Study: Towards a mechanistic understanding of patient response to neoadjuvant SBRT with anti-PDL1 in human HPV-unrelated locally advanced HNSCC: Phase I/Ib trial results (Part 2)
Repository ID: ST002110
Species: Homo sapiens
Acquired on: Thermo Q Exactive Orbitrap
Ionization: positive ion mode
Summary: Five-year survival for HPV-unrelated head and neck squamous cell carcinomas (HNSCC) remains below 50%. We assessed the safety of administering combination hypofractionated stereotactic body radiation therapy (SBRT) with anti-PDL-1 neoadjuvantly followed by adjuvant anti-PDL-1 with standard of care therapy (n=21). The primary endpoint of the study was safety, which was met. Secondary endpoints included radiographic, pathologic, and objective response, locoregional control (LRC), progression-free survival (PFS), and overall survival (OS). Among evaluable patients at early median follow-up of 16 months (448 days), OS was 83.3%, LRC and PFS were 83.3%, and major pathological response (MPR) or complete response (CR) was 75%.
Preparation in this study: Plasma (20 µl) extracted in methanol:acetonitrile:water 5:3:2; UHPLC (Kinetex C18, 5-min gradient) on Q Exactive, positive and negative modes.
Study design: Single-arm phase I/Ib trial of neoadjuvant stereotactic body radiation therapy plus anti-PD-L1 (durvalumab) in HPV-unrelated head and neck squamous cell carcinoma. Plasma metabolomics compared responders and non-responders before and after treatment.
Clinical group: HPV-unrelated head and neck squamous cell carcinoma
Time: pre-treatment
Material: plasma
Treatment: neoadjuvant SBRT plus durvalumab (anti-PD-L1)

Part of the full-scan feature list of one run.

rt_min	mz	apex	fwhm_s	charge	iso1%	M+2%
1.89	588.235	1.5e5	3	-	-	-
1.89	124.999	1.1e5	3	-	-	-
1.89	104.105	9.2e4	5	-	-	-
1.89	104.107	9.0e4	6	-	-	-
1.89	299.269	8.8e4	2	-	-	-
1.89	164.136	8.5e4	2	-	-	-
1.89	89.008	8.0e4	6	-	-	-
1.89	180.159	7.8e4	6	-	-	-
1.89	408.247	7.5e4	5	-	-	-
1.89	400.764	7.4e4	7	-	-	-
1.89	166.990	7.2e4	4	-	-	-
1.89	772.967	6.6e4	2	-	-	-
1.89	240.232	5.5e4	2	-	-	-
1.89	309.227	5.5e4	2	-	-	-
1.89	71.072	5.0e4	5	-	-	-
1.89	237.872	4.9e4	2	-	-	-
1.89	706.585	4.4e4	3	-	-	-
1.89	125.096	4.2e4	6	-	-	-
1.89	342.014	4.2e4	2	-	-	-
1.89	686.567	4.1e4	4	-	-	-
1.90	132.032	7.8e4	4	-	-	-
1.91	290.268	3.5e5	2	-	-	-
1.91	302.214	3.5e5	2	-	-	-
1.91	301.284	3.0e5	2	-	-	-
1.91	318.300	1.3e5	1	-	-	-
1.91	113.517	1.3e5	4	-	-	-
1.91	285.289	1.1e5	2	-	-	-
1.91	211.169	8.9e4	1	-	-	-
1.91	732.608	8.7e4	9	-	-	-
1.91	271.274	7.9e4	1	-	-	-
1.91	142.123	6.2e4	8	-	-	-
1.91	114.516	6.1e4	4	-	-	-
1.91	760.639	5.2e4	7	-	-	-
1.91	213.185	4.1e4	2	-	-	-
1.91	92.503	4.1e4	3	-	-	-
1.91	110.063	2.9e4	2	-	-	-
1.91	81.045	3.2e5	10	-	-	-
1.91	363.216	2.8e5	2	1	40	-
1.91	458.347	2.4e5	1	-	-	-
1.91	98.984	1.3e5	3	-	-	-
1.91	589.234	1.1e5	5	-	-	-
1.91	768.588	9.9e4	4	-	-	-
1.91	401.264	9.7e4	3	-	-	-
1.91	319.159	7.9e4	3	-	-	-
1.91	189.980	5.7e4	7	-	-	-
1.91	646.415	5.4e4	2	-	-	-
1.91	508.375	5.0e4	3	-	-	-
1.92	183.078	3.4e5	2	-	-	-
1.92	272.258	1.3e5	2	-	-	-
1.92	781.555	9.8e4	6	-	-	-
1.92	133.033	8.8e4	8	-	-	-
1.92	789.616	8.8e4	5	-	-	-
1.92	307.201	8.1e4	1	-	-	-
1.92	814.686	7.0e4	5	-	-	-
1.92	149.060	3.9e4	2	-	-	-
1.92	158.998	3.3e5	4	-	-	-
1.92	160.996	1.6e5	4	-	-	-
1.92	812.614	1.5e5	6	1	46	-
1.92	186.131	1.3e5	7	-	-	-
1.92	131.962	9.6e4	5	-	-	-
1.92	140.011	9.1e4	5	-	-	-
1.92	392.279	7.1e4	2	-	-	-
1.92	412.305	7.0e4	1	-	-	-
1.93	701.558	3.5e5	6	1	48	-
1.93	388.305	2.2e5	1	-	-	-
1.93	257.226	1.1e5	1	-	-	-
1.93	200.164	9.9e4	3	-	-	-
1.93	734.568	9.4e4	3	-	-	-
1.93	759.635	8.9e4	5	-	-	-
1.93	832.583	7.4e4	6	-	-	-
1.93	362.217	6.8e4	2	-	-	-
1.93	766.573	6.6e4	9	1	55	-
1.93	132.055	6.3e4	7	-	-	-
1.93	772.584	5.8e4	5	-	-	-
1.93	407.748	5.1e4	2	-	-	-
1.93	438.069	4.8e4	2	-	-	-
1.93	133.960	4.5e4	5	-	-	-
1.93	769.592	4.4e4	4	-	-	-
1.93	281.165	3.3e4	4	-	-	-
1.93	502.292	3.1e4	2	-	-	-
1.93	244.190	3.5e5	2	-	-	-
1.93	810.600	3.2e5	6	1	52	-
1.93	544.336	3.1e5	3	1	34	-
1.93	788.610	2.5e5	6	-	-	-
1.93	731.605	2.2e5	5	-	-	-
1.93	689.558	1.7e5	6	-	-	-
1.93	729.589	1.7e5	3	1	42	-
1.93	290.139	1.6e5	2	-	-	-
1.93	780.551	1.6e5	5	-	-	-
1.93	558.290	1.5e5	1	-	-	-
1.93	732.553	1.5e5	5	1	46	-
1.93	255.206	1.5e5	2	-	-	-
1.93	785.651	1.4e5	5	1	43	25
1.93	121.966	1.3e5	5	-	-	-
1.93	813.682	1.3e5	7	-	-	-
1.93	436.072	1.2e5	2	-	-	-
1.93	756.553	1.2e5	6	1	57	-
1.93	289.640	1.1e5	3	-	-	-
1.93	129.958	9.0e4	5	-	-	-
1.93	812.671	8.9e4	4	-	-	-
1.93	466.315	8.6e4	1	-	-	-
1.93	453.099	8.1e4	2	-	-	-
1.93	214.253	6.5e4	2	-	-	-
1.93	123.964	6.4e4	5	-	-	-
1.93	89.068	6.4e4	5	-	-	-
1.93	200.237	6.0e4	1	-	-	-
1.93	676.545	5.4e4	6	-	-	-
1.93	537.806	5.2e4	2	2	107	-
1.93	558.260	4.9e4	5	-	-	-
1.93	744.587	4.7e4	4	-	-	-
1.93	186.987	4.2e4	4	-	-	-
1.93	172.152	4.1e4	1	-	-	-
1.93	131.956	3.9e4	3	-	-	-
1.93	768.555	3.5e4	3	-	-	-
1.94	516.316	1.4e5	2	-	-	-
1.94	347.221	1.1e5	1	-	-	-
1.94	310.154	9.2e4	3	2	52	-
1.94	478.328	8.0e4	2	-	-	-
1.94	125.000	6.1e4	2	-	-	-
1.94	834.598	5.5e4	2	-	-	-
1.94	733.612	3.7e4	3	-	-	-
1.94	584.276	3.5e4	3	-	-	-
1.94	343.285	1.6e5	3	2	40	-
1.94	85.067	8.0e4	2	-	-	-
1.94	311.151	7.8e4	1	-	-	-
1.95	394.295	1.1e5	2	-	-	-
1.95	290.640	6.5e4	4	-	-	-
1.95	828.551	3.6e4	4	-	-	-
1.96	269.258	3.6e5	2	1	26	-
1.96	675.543	1.4e5	8	-	-	-
1.96	302.305	1.2e5	1	-	-	-
1.96	352.290	8.4e4	1	-	-	-
1.96	742.573	8.3e4	1	-	-	-
1.96	690.561	8.2e4	2	-	-	-
1.96	510.354	7.5e4	3	-	-	-
1.96	396.310	7.4e4	1	-	-	-
1.96	151.111	6.0e4	2	-	-	-
1.96	227.200	5.7e4	1	-	-	-
1.96	735.571	5.5e4	6	-	-	-
1.96	213.196	5.3e4	2	-	-	-
1.96	338.341	5.0e4	2	-	-	-
1.96	794.604	4.8e4	6	-	-	-
1.96	770.604	4.2e4	2	-	-	-
1.96	466.329	4.1e4	1	-	-	-
1.96	186.009	2.7e4	3	-	-	-
1.96	197.153	2.7e4	3	-	-	-
1.97	343.295	2.1e5	1	-	-	-
1.97	746.603	2.7e4	4	-	-	-
1.97	408.747	1.8e4	2	-	-	-
1.98	422.326	5.6e4	2	-	-	-
1.98	300.289	4.8e4	2	-	-	-
1.98	227.164	4.3e4	2	-	-	-
1.98	209.153	2.5e4	2	-	-	-
1.98	83.081	1.7e4	2	-	-	-
1.98	83.039	1.7e4	2	-	-	-
1.99	372.310	1.1e5	1	-	-	-
1.99	423.288	3.2e4	2	-	-	-
1.99	282.279	2.0e4	3	-	-	-
1.99	304.299	3.1e5	2	1	24	-
1.99	112.519	4.7e4	1	-	-	-
1.99	145.030	1.7e4	3	-	-	-
1.99	809.649	1.6e4	1	-	-	-
1.99	145.022	1.5e4	5	-	-	-
2.00	398.326	1.8e5	2	1	25	-
2.00	258.279	7.1e4	2	1	17	-
2.00	295.226	3.1e4	1	-	-	-
2.00	277.127	3.0e4	1	-	-	-
2.00	391.283	1.5e4	3	-	-	-
2.00	774.597	1.4e4	2	-	-	-
2.00	790.621	1.3e4	2	-	-	-
2.00	122.096	1.2e4	1	-	-	-
2.00	766.535	9.8e3	4	-	-	-
2.00	480.344	1.5e5	2	1	32	-
2.00	331.247	3.7e4	2	-	-	-
2.00	352.224	3.3e4	2	-	-	-
2.00	760.640	2.5e4	4	1	62	-
2.00	795.607	1.6e4	3	-	-	-
2.00	773.587	1.6e4	3	-	-	-
2.00	706.537	1.3e4	2	-	-	-
2.00	796.581	1.1e4	4	-	-	-
2.01	272.257	7.4e4	1	-	-	-
2.01	256.299	6.9e4	2	-	-	-
2.01	197.165	2.9e4	2	-	-	-
2.01	136.021	2.5e4	2	-	-	-
2.01	833.586	2.2e4	2	-	-	-
2.01	814.624	2.2e4	7	-	-	-
2.01	144.837	2.1e4	2	-	-	-
2.01	144.935	1.9e4	3	-	-	-
2.01	743.575	1.8e4	2	-	-	-
2.01	83.039	1.6e4	2	-	-	-
2.01	144.943	1.4e4	4	-	-	-
2.02	212.019	7.6e4	1	-	-	-
2.02	548.370	3.3e4	3	1	27	-
2.02	726.560	1.4e4	6	-	-	-
2.02	733.611	1.4e4	3	-	-	-
2.02	716.521	1.4e4	5	-	-	-
2.02	837.617	1.1e4	7	-	-	-
2.02	792.588	1.1e4	6	-	-	-
2.02	175.148	7.2e3	2	-	-	-
2.02	228.195	2.3e5	3	1	14	-
